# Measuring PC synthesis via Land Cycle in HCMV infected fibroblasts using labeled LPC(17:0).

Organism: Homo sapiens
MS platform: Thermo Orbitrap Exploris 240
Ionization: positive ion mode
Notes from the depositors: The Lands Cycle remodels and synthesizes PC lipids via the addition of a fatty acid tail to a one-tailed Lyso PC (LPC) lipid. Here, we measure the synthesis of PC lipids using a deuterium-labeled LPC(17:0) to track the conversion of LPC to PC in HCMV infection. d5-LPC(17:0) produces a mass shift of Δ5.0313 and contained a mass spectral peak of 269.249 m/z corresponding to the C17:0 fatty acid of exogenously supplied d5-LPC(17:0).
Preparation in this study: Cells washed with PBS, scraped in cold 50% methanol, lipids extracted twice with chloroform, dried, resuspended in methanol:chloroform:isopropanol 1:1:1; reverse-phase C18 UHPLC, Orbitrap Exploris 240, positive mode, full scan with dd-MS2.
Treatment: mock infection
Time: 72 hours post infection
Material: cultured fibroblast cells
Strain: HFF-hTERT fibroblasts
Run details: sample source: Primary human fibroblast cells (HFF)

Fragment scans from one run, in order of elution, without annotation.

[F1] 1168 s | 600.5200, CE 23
m/z Height
89.0599 999
96.0376 853
415.2529 796
586.1009 761
173.9994 757
252.8700 742
242.0313 708
73.0808 704
236.1311 660

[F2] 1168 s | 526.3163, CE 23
m/z Height
441.2249 999
107.9667 203
133.0860 160
420.2126 139
82.0356 112
363.2322 110
292.0876 97
299.9755 94

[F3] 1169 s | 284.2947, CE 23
m/z Height
284.2944 999

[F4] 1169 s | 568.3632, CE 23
m/z Height
483.2719 999
493.9845 261
542.3132 257
537.5964 250
85.0221 245
398.1485 222
61.0359 220
212.8285 206
97.8589 202

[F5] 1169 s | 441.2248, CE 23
m/z Height
441.2244 999
441.2974 60
441.1904 49

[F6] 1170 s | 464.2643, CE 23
m/z Height
73.5305 999
115.3937 986
55.4215 928
170.5307 889
206.7328 888
54.9612 858
293.4857 834

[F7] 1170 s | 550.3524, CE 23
m/z Height
166.9072 999
86.0691 929
124.1634 861
401.0530 855

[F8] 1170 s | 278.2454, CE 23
m/z Height
278.2455 999
149.0237 357
202.0657 247
63.0230 134
121.0461 129
112.9742 123

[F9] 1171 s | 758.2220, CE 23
m/z Height
299.0618 999
429.0888 644
503.1077 563
355.0705 410
415.0374 400
281.0510 379
359.0280 322
221.0841 204
239.0956 141
149.0452 119

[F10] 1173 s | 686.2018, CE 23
m/z Height
431.0867 999
430.0887 439
429.0882 422
357.0685 393
355.0708 359
361.0257 270
359.0280 257
686.2014 145
239.0947 141
360.0279 135

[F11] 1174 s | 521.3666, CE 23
m/z Height
265.9171 999
64.7434 998
335.6212 991

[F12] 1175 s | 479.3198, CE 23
m/z Height
287.3197 999
73.9730 910
205.2107 906
